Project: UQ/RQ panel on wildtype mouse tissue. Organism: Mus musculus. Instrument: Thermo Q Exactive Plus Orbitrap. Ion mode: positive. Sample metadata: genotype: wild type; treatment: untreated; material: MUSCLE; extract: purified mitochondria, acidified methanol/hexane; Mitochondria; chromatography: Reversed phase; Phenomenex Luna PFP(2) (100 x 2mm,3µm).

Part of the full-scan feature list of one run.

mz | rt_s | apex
772.625 | 254 | 7.8e4
607.392 | 255 | 2.3e6
702.215 | 255 | 1.3e6
653.452 | 255 | 3.0e5
690.528 | 255 | 3.0e5
661.508 | 255 | 2.9e5
680.478 | 255 | 2.4e5
632.486 | 255 | 2.3e5
603.455 | 255 | 1.7e5
706.521 | 255 | 1.3e5
794.600 | 255 | 1.2e5
677.503 | 255 | 1.2e5
603.967 | 255 | 1.1e5
793.584 | 255 | 8.5e4
623.387 | 256 | 1.6e5
662.008 | 256 | 1.9e5
962.632 | 256 | 1.5e5
632.987 | 258 | 1.5e5
710.485 | 258 | 1.6e5
682.455 | 259 | 4.0e5
666.438 | 259 | 2.0e5
608.554 | 259 | 8.0e4
647.423 | 260 | 9.9e5
619.412 | 260 | 9.3e5
748.569 | 260 | 2.8e5
636.439 | 260 | 2.0e5
649.423 | 260 | 1.1e5
712.470 | 260 | 8.0e5
719.549 | 260 | 3.0e5
777.591 | 260 | 2.4e5
641.368 | 260 | 2.3e5
691.029 | 260 | 2.3e5
695.445 | 261 | 1.0e6
740.500 | 261 | 6.2e5
679.450 | 261 | 8.1e6
696.474 | 261 | 3.1e6
701.430 | 261 | 2.9e6
724.507 | 261 | 2.3e6
776.234 | 261 | 1.4e6
681.457 | 261 | 9.7e5
717.420 | 261 | 5.1e5
642.212 | 261 | 4.7e5
806.610 | 261 | 2.1e5
766.511 | 261 | 1.5e5
620.437 | 261 | 1.5e5
729.420 | 261 | 1.4e5
753.535 | 261 | 1.3e5
721.476 | 261 | 1.2e5
860.552 | 261 | 1.1e5
835.633 | 262 | 1.4e5
773.447 | 262 | 8.9e4
865.153 | 262 | 8.2e4
711.443 | 263 | 1.7e5
614.477 | 263 | 1.1e5
732.560 | 264 | 1.1e5
864.651 | 264 | 1.0e5
782.659 | 265 | 1.1e5
893.688 | 265 | 8.0e4
800.666 | 266 | 1.5e5
822.643 | 266 | 1.4e5
627.416 | 266 | 1.0e5
709.510 | 266 | 9.2e4
647.424 | 266 | 3.7e6
726.485 | 266 | 1.1e6
623.387 | 266 | 3.1e5
704.412 | 266 | 2.2e5
694.461 | 267 | 7.9e5
671.384 | 267 | 4.0e5
722.493 | 267 | 2.7e5
754.515 | 267 | 2.3e5
710.450 | 267 | 1.9e5
649.404 | 268 | 2.7e6
740.549 | 268 | 3.6e5
666.429 | 268 | 2.9e5
636.582 | 269 | 9.5e4
636.391 | 269 | 8.3e4
850.253 | 270 | 7.1e5
639.383 | 270 | 3.6e5
716.232 | 270 | 3.0e5
712.469 | 271 | 4.4e5
738.487 | 271 | 3.9e5
766.522 | 271 | 1.3e5
743.439 | 271 | 1.2e5
835.587 | 271 | 5.9e5
932.666 | 271 | 3.2e5
888.638 | 271 | 3.2e5
695.447 | 271 | 2.4e5
740.497 | 271 | 2.3e5
906.646 | 271 | 1.6e5
717.423 | 271 | 1.4e5
762.571 | 271 | 1.3e5
861.617 | 271 | 1.1e5
614.477 | 271 | 8.9e4
767.516 | 271 | 7.9e4
843.675 | 271 | 7.7e4
830.637 | 272 | 1.9e6
658.542 | 272 | 1.3e6
634.543 | 272 | 1.1e6
686.557 | 272 | 7.7e5
832.657 | 272 | 6.1e5
